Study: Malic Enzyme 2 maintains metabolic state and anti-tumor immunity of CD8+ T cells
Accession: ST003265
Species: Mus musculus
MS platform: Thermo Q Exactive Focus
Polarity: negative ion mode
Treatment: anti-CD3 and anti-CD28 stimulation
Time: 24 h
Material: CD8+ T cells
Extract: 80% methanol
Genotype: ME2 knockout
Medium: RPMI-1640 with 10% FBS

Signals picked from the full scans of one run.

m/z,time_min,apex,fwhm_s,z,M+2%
252.970,10.82,1.6e5,70,-,-
114.936,10.83,1.5e6,5,-,-
121.030,10.83,1.1e6,7,-,-
202.027,10.83,8.5e5,67,1,11
146.966,10.85,1.3e6,15,-,-
283.029,10.85,3.9e5,15,1,17
216.998,10.85,3.4e5,8,-,-
381.010,10.85,3.4e5,13,-,-
216.997,10.85,2.1e5,28,-,-
217.049,10.85,1.6e5,7,-,-
231.979,10.85,1.4e5,14,-,-
299.007,10.86,1.3e6,17,-,-
220.996,10.86,6.1e5,66,-,-
156.991,10.86,6.1e5,109,-,-
374.993,10.86,4.9e5,13,1,-
284.991,10.86,3.7e5,18,-,-
230.047,10.86,2.3e5,12,-,-
359.016,10.86,2.2e5,14,1,-
242.221,10.86,1.6e5,53,-,-
141.021,10.88,1.5e5,13,-,-
148.044,10.89,7.4e5,15,1,6
160.977,10.89,2.3e5,82,-,-
217.011,10.89,1.9e5,16,-,-
94.981,10.91,1.3e6,16,-,-
106.041,10.91,1.2e6,5,-,-
171.139,10.91,8.4e5,4,-,-
126.003,10.91,6.4e5,8,-,-
109.041,10.91,1.5e5,5,-,-
91.030,10.91,1.4e5,7,-,-
271.004,10.92,7.1e5,6,-,-
367.106,10.92,3.6e5,7,1,-
376.969,10.92,1.6e5,5,-,-
114.936,10.95,1.5e6,7,-,-
119.017,10.98,1.0e6,46,-,-
126.905,10.98,1.7e5,5,-,-
181.072,11.00,4.2e5,17,-,-
127.001,11.01,2.1e6,8,-,-
146.966,11.01,7.4e5,4,-,-
106.041,11.03,5.0e5,4,-,-
215.033,11.07,2.0e6,26,-,-
114.936,11.07,1.4e6,9,-,-
180.067,11.07,7.1e5,26,-,-
171.139,11.10,8.7e5,14,-,-
146.966,11.12,9.1e5,9,-,-
143.992,11.12,1.8e5,32,-,-
121.030,11.13,9.7e5,14,-,-
256.996,11.15,2.9e5,67,-,-
227.202,11.17,1.4e6,121,-,-
241.218,11.17,8.6e5,329,-,-
232.966,11.17,1.5e5,31,-,-
181.072,11.18,5.7e5,12,-,-
116.973,11.18,2.3e5,29,-,-
216.997,11.20,2.7e5,21,-,-
159.015,11.20,1.7e5,80,-,-
114.936,11.21,1.2e6,7,-,-
217.010,11.21,1.7e5,16,-,-
114.937,11.24,1.2e6,5,-,-
216.998,11.24,2.6e5,26,-,-
338.999,11.24,2.2e5,39,-,-
181.072,11.26,5.7e5,4,-,-
75.009,11.27,4.5e5,9,-,-
223.020,11.27,3.7e5,131,-,-
322.968,11.27,1.5e5,45,-,-
174.993,11.29,1.8e6,55,-,-
211.002,11.29,1.8e5,6,-,-
217.010,11.30,1.8e5,16,-,-
180.067,11.32,1.2e6,18,-,-
181.072,11.32,8.2e5,5,-,-
114.936,11.33,1.2e6,12,-,-
106.041,11.33,4.1e5,6,-,-
381.010,11.35,3.6e5,37,-,-
176.984,11.38,1.8e5,15,-,-
158.911,11.38,1.5e5,8,-,-
127.001,11.39,2.3e6,11,-,-
179.056,11.39,1.6e6,25,-,-
171.139,11.39,8.0e5,7,-,-
156.913,11.39,4.0e5,182,-,-
79.957,11.39,3.6e5,10,-,-
84.009,11.41,1.8e5,21,-,-
121.030,11.42,1.1e6,16,-,-
126.003,11.42,7.6e5,13,-,-
113.025,11.42,3.7e5,60,-,-
185.155,11.42,2.5e5,131,-,-
217.049,11.42,2.5e5,9,-,-
182.032,11.42,1.6e5,9,-,-
174.993,11.45,1.7e6,87,-,-
124.005,11.45,2.5e5,11,-,-
264.947,11.47,2.5e5,64,-,-
126.012,11.47,1.4e5,12,-,-
126.003,11.48,1.1e6,5,-,-
180.067,11.50,1.4e6,18,-,-
279.922,11.50,2.4e5,16,-,-
281.997,11.52,9.3e5,26,-,-
115.040,11.52,6.5e5,38,-,-
75.009,11.53,1.2e6,10,-,-
79.957,11.53,5.2e5,11,-,-
266.019,11.53,2.2e5,19,-,-
267.981,11.53,2.1e5,16,-,-
217.010,11.53,1.9e5,11,-,-
222.135,11.53,1.5e5,16,-,-
114.936,11.55,1.2e6,6,-,-
116.072,11.55,6.9e5,29,-,-
364.000,11.55,2.8e5,23,-,-
127.001,11.56,2.1e6,5,-,-
227.202,11.56,1.5e6,415,-,-
191.995,11.56,2.5e5,33,-,-
300.010,11.56,1.4e5,21,-,-
199.171,11.58,1.3e6,89,-,-
171.103,11.58,5.8e5,122,-,-
269.249,11.58,4.2e5,207,-,-
275.032,11.58,2.6e5,9,-,-
210.039,11.58,2.1e5,11,-,-
314.946,11.58,1.7e5,44,-,-
191.104,11.58,1.6e5,18,-,-
185.119,11.58,1.5e5,29,-,-
308.099,11.59,4.2e5,8,-,-
181.072,11.62,1.6e6,16,-,-
146.046,11.62,1.7e5,6,-,-
113.025,11.64,6.2e5,13,-,-
106.041,11.64,3.6e5,7,-,-
181.015,11.64,2.1e5,5,-,-
182.032,11.64,1.6e5,6,-,-
321.990,11.65,1.4e5,28,-,-
116.072,11.67,1.2e6,6,-,-
115.040,11.67,6.6e5,45,-,-
192.052,11.67,2.0e5,6,-,-
110.025,11.67,1.5e5,8,-,-
206.011,11.68,1.5e6,24,-,-
228.205,11.68,2.7e5,285,-,-
310.997,11.68,2.2e5,10,-,-
114.936,11.70,1.2e6,7,-,-
113.025,11.70,9.1e5,4,-,-
73.030,11.70,6.1e5,5,-,-
119.035,11.70,5.8e5,20,-,-
304.071,11.70,4.0e5,14,-,-
369.122,11.70,3.0e5,16,-,-
279.922,11.70,2.3e5,9,-,-
543.017,11.70,1.4e5,8,-,-
79.957,11.71,7.6e5,10,-,-
101.025,11.71,7.4e5,25,-,-
418.002,11.71,5.4e5,6,1,14
249.022,11.71,4.4e5,7,-,-
181.966,11.71,3.4e5,17,-,-
164.000,11.71,2.7e5,9,-,-
311.975,11.71,1.9e5,29,-,-
239.986,11.71,1.8e5,21,-,-
286.978,11.71,1.8e5,9,-,-
125.005,11.71,1.5e5,19,-,-
416.962,11.71,1.4e5,13,-,-
208.985,11.73,9.2e5,33,-,-
105.019,11.73,4.0e5,7,-,-
376.969,11.73,3.5e5,11,-,-
176.984,11.73,3.0e5,12,-,-
564.998,11.73,2.9e5,6,-,-
269.965,11.73,2.8e5,15,-,-
353.008,11.73,2.2e5,9,-,-
523.966,11.73,1.9e5,6,-,-
457.994,11.73,1.8e5,9,-,-
98.025,11.73,1.7e5,12,-,-
346.991,11.73,1.5e5,18,-,-
106.041,11.74,1.5e6,4,-,-
111.020,11.74,1.1e6,4,-,-
125.007,11.74,3.1e5,22,-,-
109.041,11.74,2.3e5,4,-,-
132.057,11.74,2.0e5,7,-,-
91.030,11.74,1.4e5,13,-,-
288.014,11.76,1.8e5,26,-,-
127.001,11.77,1.4e6,9,-,-
114.936,11.77,1.1e6,5,-,-
134.895,11.77,1.9e5,12,-,-
124.011,11.77,1.8e5,14,-,-
243.063,11.77,1.3e5,5,-,-
119.017,11.79,1.3e6,14,-,-
117.075,11.79,1.9e5,13,-,-
119.035,11.80,9.5e5,8,-,-
121.030,11.80,8.7e5,5,-,-
116.929,11.80,5.7e5,12,-,-
198.075,11.80,3.3e5,15,-,-
176.984,11.80,3.2e5,5,-,-
181.029,11.80,1.4e5,5,-,-
113.025,11.82,1.3e6,7,-,-
161.046,11.82,5.6e5,13,-,-
127.001,11.85,1.5e6,6,-,-
71.014,11.85,1.5e6,13,-,-
114.936,11.85,1.2e6,10,-,-
161.046,11.90,7.1e5,5,-,-
217.049,11.90,7.1e5,26,1,36
216.037,11.90,4.7e5,38,1,-
92.928,11.90,1.9e5,5,-,-
127.001,11.93,1.3e6,5,-,-
119.017,11.93,1.3e6,10,-,-
165.020,11.93,3.6e5,15,-,-
176.984,11.93,3.4e5,26,-,-
94.981,11.94,2.0e6,24,-,-
101.025,11.94,1.3e6,5,-,-
106.041,11.94,4.8e5,5,-,-
227.068,11.96,2.0e5,7,-,-
171.139,11.97,8.6e5,26,-,-
127.001,11.99,1.3e6,15,-,-
113.025,12.00,2.1e6,6,-,-
135.030,12.00,1.9e6,9,1,-
101.025,12.00,1.5e6,4,-,-
306.041,12.00,1.3e6,6,1,-
114.936,12.00,1.1e6,11,-,-
73.030,12.00,7.3e5,17,-,-
182.075,12.00,4.3e5,28,-,-
328.023,12.00,2.2e5,6,-,-
305.024,12.00,1.7e5,44,-,-
244.068,12.00,1.6e5,20,-,-
453.105,12.02,2.4e5,6,-,-
167.021,12.03,1.8e6,4,1,-
118.993,12.06,1.3e5,121,-,-
73.030,12.08,9.0e5,5,-,-
143.035,12.08,7.4e5,16,-,-
85.030,12.09,8.9e5,16,1,-
187.098,12.09,4.3e5,6,1,-
202.027,12.09,3.2e5,15,-,-
229.003,12.09,1.5e5,30,-,-
203.054,12.09,1.3e5,21,-,-
117.020,12.11,1.9e6,7,-,-
106.041,12.11,5.6e5,7,-,-
180.088,12.11,3.5e5,5,-,-
241.012,12.11,1.4e5,5,-,-
153.017,12.12,4.3e5,17,-,-
131.035,12.12,3.8e5,15,-,-
180.060,12.14,9.3e5,11,-,-
112.986,12.14,8.6e5,123,-,-
76.970,12.14,5.4e5,34,-,-
306.049,12.14,2.2e5,14,-,-
119.017,12.15,1.4e6,5,-,-
294.904,12.15,1.4e5,16,-,-
217.030,12.17,2.3e6,37,1,-
101.025,12.17,2.0e6,10,1,-
239.078,12.17,1.0e6,33,1,-
188.940,12.17,1.4e5,33,-,-
161.046,12.18,1.4e6,22,-,-
73.030,12.18,1.3e6,6,-,-
180.088,12.18,8.2e5,7,1,-
120.067,12.18,7.8e5,7,-,-
201.038,12.18,2.1e5,31,-,-
308.116,12.18,1.6e5,11,-,-
305.045,12.20,1.6e6,30,-,-
359.120,12.20,9.7e5,29,-,-
143.035,12.20,8.7e5,9,1,-
83.014,12.20,1.9e5,31,-,-
295.068,12.20,1.4e5,24,-,-
119.035,12.21,1.9e6,13,1,-
242.052,12.21,1.3e6,46,1,-
131.035,12.21,4.0e5,18,1,-
211.002,12.21,3.0e5,5,-,-
95.014,12.21,3.0e5,27,-,-
261.060,12.21,2.3e5,34,-,-
181.061,12.21,1.9e5,31,-,-
225.062,12.23,3.9e5,35,-,-
72.993,12.23,3.8e5,47,-,-
106.041,12.24,1.9e6,5,-,-
115.004,12.24,1.6e6,15,-,-
73.030,12.24,1.4e6,5,-,-
85.030,12.24,1.1e6,19,-,-
171.139,12.24,9.0e5,19,-,-
149.046,12.24,3.7e5,32,-,-
145.014,12.24,2.5e5,15,-,-
109.041,12.24,2.4e5,6,-,-
366.110,12.26,2.6e5,20,-,-
218.950,12.26,1.5e5,34,-,-
360.124,12.26,1.4e5,19,-,-
114.936,12.28,1.2e6,15,-,-
205.160,12.28,3.0e5,137,-,-
321.081,12.28,2.0e5,30,-,-
127.001,12.29,1.0e6,9,-,-
182.044,12.29,1.7e5,10,-,-
146.961,12.29,1.4e5,11,-,-
381.102,12.29,1.3e5,25,-,-
94.981,12.31,2.2e6,22,-,-
294.120,12.31,3.8e5,11,1,-
106.041,12.32,1.2e6,4,-,-
272.046,12.32,2.0e5,11,-,-
367.106,12.34,9.3e5,26,1,-
196.059,12.34,7.9e5,12,1,-
165.020,12.34,4.7e5,4,1,-
121.030,12.35,9.1e5,8,-,-
119.017,12.37,1.6e6,13,-,-
73.030,12.37,1.3e6,10,-,-
127.001,12.37,1.1e6,17,-,-
99.009,12.40,2.2e5,5,-,-
106.041,12.41,4.2e5,4,-,-
115.004,12.43,2.0e6,11,-,-
114.936,12.43,1.1e6,5,-,-
216.099,12.43,6.1e5,9,-,-
176.984,12.46,4.3e5,13,-,-
115.004,12.47,2.3e6,8,1,-
121.030,12.47,1.1e6,22,-,-
165.020,12.49,7.0e5,13,-,-
99.006,12.49,4.9e5,14,-,-
106.041,12.49,2.9e5,5,-,-
179.038,12.49,1.8e5,54,-,-
114.936,12.52,1.2e6,28,-,-
304.061,12.52,2.1e5,12,-,-
176.984,12.57,5.9e5,8,-,-
245.044,12.59,1.3e6,8,1,-
108.013,12.59,3.7e5,32,-,-
119.017,12.61,1.9e6,27,-,-
204.971,12.61,5.4e5,42,-,-
126.905,12.61,1.8e5,6,-,-
295.152,12.64,1.4e5,10,-,-
106.041,12.66,1.0e6,6,-,-
228.932,12.66,6.1e5,37,-,-
309.040,12.66,5.6e5,11,1,-
270.943,12.66,2.9e5,36,-,-
201.021,12.66,2.9e5,70,-,-
188.940,12.66,2.6e5,39,-,-
400.869,12.66,2.5e5,26,-,-
294.904,12.66,2.2e5,35,-,-
240.965,12.66,1.4e5,52,-,-
99.006,12.68,6.3e5,10,-,-
95.980,12.68,2.0e5,80,-,-
134.973,12.68,1.9e5,41,-,-
143.992,12.68,1.8e5,43,-,-
280.957,12.68,1.4e5,43,-,-
246.898,12.68,1.4e5,29,-,-
96.978,12.68,1.3e5,24,-,-
162.960,12.71,3.9e5,40,-,-
246.982,12.71,3.4e5,85,-,-
129.020,12.71,1.4e5,10,-,-
127.001,12.73,8.4e5,10,-,-
176.984,12.73,5.8e5,13,-,-
102.056,12.73,3.9e5,15,-,-
334.897,12.73,3.0e5,32,-,-
286.974,12.73,1.6e5,38,-,-
310.936,12.75,1.8e5,31,-,-
206.950,12.75,1.3e5,37,-,-
268.925,12.78,2.0e5,33,-,-
222.915,12.78,1.7e5,38,-,-
262.908,12.78,1.5e5,32,-,-
244.906,12.78,1.3e5,36,-,-
127.001,12.80,7.8e5,46,-,-
172.958,12.80,6.1e5,47,-,-
146.966,12.82,1.4e6,13,-,-
130.051,12.82,7.8e5,27,-,-
76.970,12.85,8.1e5,104,-,-
145.014,12.85,6.0e5,7,-,-
145.062,12.85,4.5e5,18,1,-
96.978,12.85,1.6e5,43,-,-
328.880,12.85,1.5e5,32,-,-
119.947,12.87,2.8e5,30,-,-
116.973,12.87,2.6e5,44,-,-
181.010,12.87,2.4e5,57,-,-
92.928,12.87,1.9e5,6,-,-
134.895,12.87,1.9e5,52,-,-
159.010,12.87,1.5e5,43,-,-
119.017,12.89,1.8e6,44,-,-
176.984,12.89,5.9e5,10,-,-
121.030,12.94,7.5e5,27,-,-
203.023,12.94,2.9e5,16,-,-
194.906,12.94,2.1e5,64,-,-
171.139,12.97,8.6e5,14,-,-
166.996,12.97,3.1e5,11,-,-
154.948,12.97,2.3e5,91,-,-
145.014,12.99,1.4e6,11,1,-
101.025,12.99,1.3e6,10,-,-
174.993,13.01,1.5e6,7,-,-
133.014,13.01,5.6e5,6,-,-
99.006,13.04,5.7e5,57,-,-
196.995,13.04,4.4e5,86,-,-
116.929,13.04,2.6e5,80,-,-
128.035,13.06,7.1e5,10,-,-
145.062,13.06,4.9e5,10,-,-
168.028,13.08,1.4e6,7,-,-
273.993,13.08,2.9e5,16,-,-
313.985,13.11,1.8e5,18,-,-
208.021,13.11,1.7e5,20,-,-
253.006,13.11,1.4e5,19,-,-
250.031,13.13,4.9e5,44,-,-
203.023,13.13,3.4e5,10,-,-
359.046,13.13,2.3e5,15,-,-
337.064,13.13,2.1e5,20,-,-
197.007,13.15,4.2e5,8,-,-
136.986,13.15,2.5e5,9,-,-
212.972,13.15,1.5e5,10,-,-
199.982,13.15,1.4e5,9,-,-
218.989,13.15,1.4e5,8,-,-
130.051,13.18,1.6e6,5,-,-
132.030,13.18,1.4e6,5,-,-
167.997,13.18,4.1e5,12,-,-
109.041,13.22,1.9e5,12,-,-
413.037,13.22,1.5e5,9,-,-
106.041,13.24,1.1e6,13,-,-
171.139,13.24,8.1e5,15,-,-
350.041,13.24,6.5e5,37,1,-
231.024,13.24,2.6e5,36,-,-
302.046,13.24,2.1e5,12,-,-
344.033,13.24,1.7e5,34,-,-
121.030,13.26,8.1e5,8,-,-
203.023,13.26,3.4e5,10,-,-
372.023,13.26,2.3e5,38,-,-
214.034,13.26,2.1e5,33,-,-
288.066,13.26,2.0e5,30,-,-
217.008,13.26,2.0e5,32,-,-
174.993,13.28,1.7e6,15,-,-
483.079,13.28,1.7e5,29,1,-
